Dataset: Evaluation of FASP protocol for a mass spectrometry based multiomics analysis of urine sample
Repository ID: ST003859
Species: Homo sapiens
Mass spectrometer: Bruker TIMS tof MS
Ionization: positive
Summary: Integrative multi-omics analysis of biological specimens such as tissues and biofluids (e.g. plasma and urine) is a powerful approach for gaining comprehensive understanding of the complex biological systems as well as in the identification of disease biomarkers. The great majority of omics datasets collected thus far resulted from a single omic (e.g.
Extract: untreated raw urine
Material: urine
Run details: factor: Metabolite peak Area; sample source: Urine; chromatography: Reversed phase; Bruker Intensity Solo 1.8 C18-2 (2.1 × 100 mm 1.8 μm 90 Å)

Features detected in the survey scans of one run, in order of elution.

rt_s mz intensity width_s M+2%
396 371.139 5.7e3 6 -
396 366.113 3.3e3 6 -
396 344.202 3.0e3 8 -
396 510.158 2.9e3 5 -
397 144.078 4.7e3 5 -
397 440.205 3.8e3 5 -
397 283.124 1.7e3 6 -
397 217.094 7.7e3 5 -
397 249.119 3.5e3 5 -
397 359.131 2.2e3 6 -
398 191.050 3.0e3 10 -
398 211.141 2.3e3 14 -
398 259.198 2.0e3 5 -
399 162.053 9.8e3 6 -
399 340.171 5.7e3 8 -
399 360.064 5.6e3 6 -
399 356.165 4.5e3 6 -
399 291.083 4.0e3 7 -
399 172.037 2.8e3 5 -
399 167.068 2.8e3 6 -
399 449.102 2.1e3 7 -
399 285.140 1.7e3 7 -
399 200.104 7.3e3 4 -
399 318.223 6.0e3 5 -
399 331.190 3.2e3 6 -
399 304.163 2.0e3 5 -
400 680.714 1.9e3 3 -
400 346.192 2.5e3 9 -
401 740.333 2.8e3 4 -
401 489.094 2.3e3 6 -
401 447.229 2.3e3 8 -
401 304.045 2.3e3 5 -
401 546.293 2.0e3 3 -
401 467.112 9.1e3 6 8
401 372.181 8.1e3 5 -
401 280.151 4.5e3 5 -
401 388.249 3.4e3 5 -
401 371.222 2.8e3 5 -
401 480.249 2.6e3 5 -
401 420.126 2.5e3 5 -
401 382.108 2.3e3 8 -
401 303.097 2.0e3 9 -
401 285.120 1.8e3 17 -
402 297.177 5.8e3 4 -
402 355.155 4.6e3 6 -
402 369.077 4.6e3 6 -
402 138.064 4.0e3 5 -
402 269.157 4.0e3 4 -
402 320.117 3.9e3 11 -
402 301.081 3.7e3 6 -
402 72.080 3.2e3 9 -
402 391.095 3.2e3 5 -
402 303.137 2.9e3 6 -
402 193.047 2.7e3 6 -
402 393.204 2.3e3 4 -
402 539.275 1.9e3 4 -
402 217.101 1.7e3 5 -
403 234.055 4.2e3 5 -
403 281.096 2.9e3 6 -
403 251.082 2.9e3 5 -
403 293.112 2.1e3 6 -
403 176.035 1.8e3 5 -
403 223.093 2.5e3 16 -
403 427.128 2.2e3 8 -
404 327.083 9.0e3 5 -
404 326.192 7.1e3 6 -
404 466.223 4.4e3 4 -
404 239.136 3.9e3 6 -
404 185.126 3.5e3 6 -
404 301.172 2.9e3 6 -
404 225.071 2.3e3 6 -
404 360.124 2.0e3 6 -
404 287.101 1.9e3 9 -
404 387.170 1.8e3 9 -
404 147.042 1.7e3 4 -
404 234.073 1.7e3 8 -
404 385.107 4.2e3 7 -
404 227.135 3.4e3 11 -
404 311.135 3.2e3 5 -
404 342.186 2.9e3 8 -
404 408.092 1.8e3 7 -
405 441.144 8.6e3 8 -
405 177.052 7.8e3 8 -
405 185.078 5.5e3 7 -
405 439.213 3.0e3 4 -
405 463.126 2.9e3 8 -
405 260.055 2.6e3 8 -
405 365.079 2.4e3 7 -
405 367.097 2.2e3 7 -
406 487.165 4.3e3 6 -
406 223.141 3.3e3 4 -
406 431.216 3.1e3 5 -
406 346.218 2.7e3 6 -
406 179.068 2.2e3 11 -
407 318.223 9.5e3 9 -
407 175.146 2.9e3 6 -
407 149.058 2.2e3 8 -
407 407.089 8.4e3 7 -
407 445.139 3.7e3 7 -
407 193.156 2.8e3 5 -
